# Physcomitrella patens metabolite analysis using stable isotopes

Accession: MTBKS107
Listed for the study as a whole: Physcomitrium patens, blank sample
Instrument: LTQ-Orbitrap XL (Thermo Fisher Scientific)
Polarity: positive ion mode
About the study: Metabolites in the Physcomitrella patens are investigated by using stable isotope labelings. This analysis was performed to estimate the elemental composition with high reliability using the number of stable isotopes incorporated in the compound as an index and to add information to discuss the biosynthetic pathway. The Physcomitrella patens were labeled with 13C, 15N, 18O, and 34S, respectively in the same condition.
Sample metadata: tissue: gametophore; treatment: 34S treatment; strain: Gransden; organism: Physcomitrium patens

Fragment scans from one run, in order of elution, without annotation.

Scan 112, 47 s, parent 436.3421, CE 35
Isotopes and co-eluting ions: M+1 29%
#m/z	rel_int
391.041	100

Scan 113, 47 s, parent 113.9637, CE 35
#m/z	rel_int
73.074	100
86.114	54
101.961	38
96.069	36
72.020	26
97.051	16
83.898	13
67.886	13
98.067	8
54.980	7
70.043	6
57.030	5
83.011	5
87.114	4
71.099	3
104.990	3
73.895	3
56.077	2
78.920	2

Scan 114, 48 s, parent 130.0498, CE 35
#m/z	rel_int
83.986	100
86.076	26
74.059	13
102.010	9
89.018	7
112.117	4
110.033	4
79.028	2
113.009	2

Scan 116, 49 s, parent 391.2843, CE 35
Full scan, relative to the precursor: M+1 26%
#m/z	rel_int
149.032	100
278.916	44
166.991	23
150.110	5
280.103	4

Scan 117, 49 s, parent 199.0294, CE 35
#m/z	rel_int
157.997	100
100.111	14
181.058	13
179.126	4
153.060	2
135.108	2

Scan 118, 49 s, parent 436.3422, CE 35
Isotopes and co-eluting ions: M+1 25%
#m/z	rel_int
390.991	100
390.208	10
418.195	3

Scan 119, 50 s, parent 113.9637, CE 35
#m/z	rel_int
73.010	100
95.988	39
86.122	24
70.084	18
97.097	15
84.097	7
54.985	6
86.932	6
70.955	4

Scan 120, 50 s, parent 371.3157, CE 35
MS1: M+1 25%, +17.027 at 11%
#m/z	rel_int
258.913	100
355.098	68
147.044	60
129.109	45
240.983	41
329.678	11
111.029	9
353.086	6
324.897	5
312.095	4
326.121	3
240.121	3
334.796	3
359.736	3
332.825	2

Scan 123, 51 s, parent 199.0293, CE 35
#m/z	rel_int
157.992	100
74.108	39
181.080	14
179.138	4
153.004	3
117.085	3
171.203	2

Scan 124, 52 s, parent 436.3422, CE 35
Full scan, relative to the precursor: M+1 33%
#m/z	rel_int
391.105	100
394.741	3
427.393	2
425.288	2

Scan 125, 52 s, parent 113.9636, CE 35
#m/z	rel_int
72.982	100
96.113	47
86.114	44
97.046	27
69.985	13
83.007	9
105.070	7
85.013	7
69.075	7
87.119	7
84.058	6
55.916	5
82.009	4
79.035	3
57.027	2

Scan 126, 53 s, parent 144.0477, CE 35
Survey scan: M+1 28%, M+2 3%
#m/z	rel_int
126.045	100
99.994	34
103.025	33
101.960	25
98.081	20
116.120	12
85.016	11
114.032	6
83.915	6
88.052	6
98.966	5
121.164	4
103.961	4
129.041	3
133.178	3
114.934	3
100.925	3
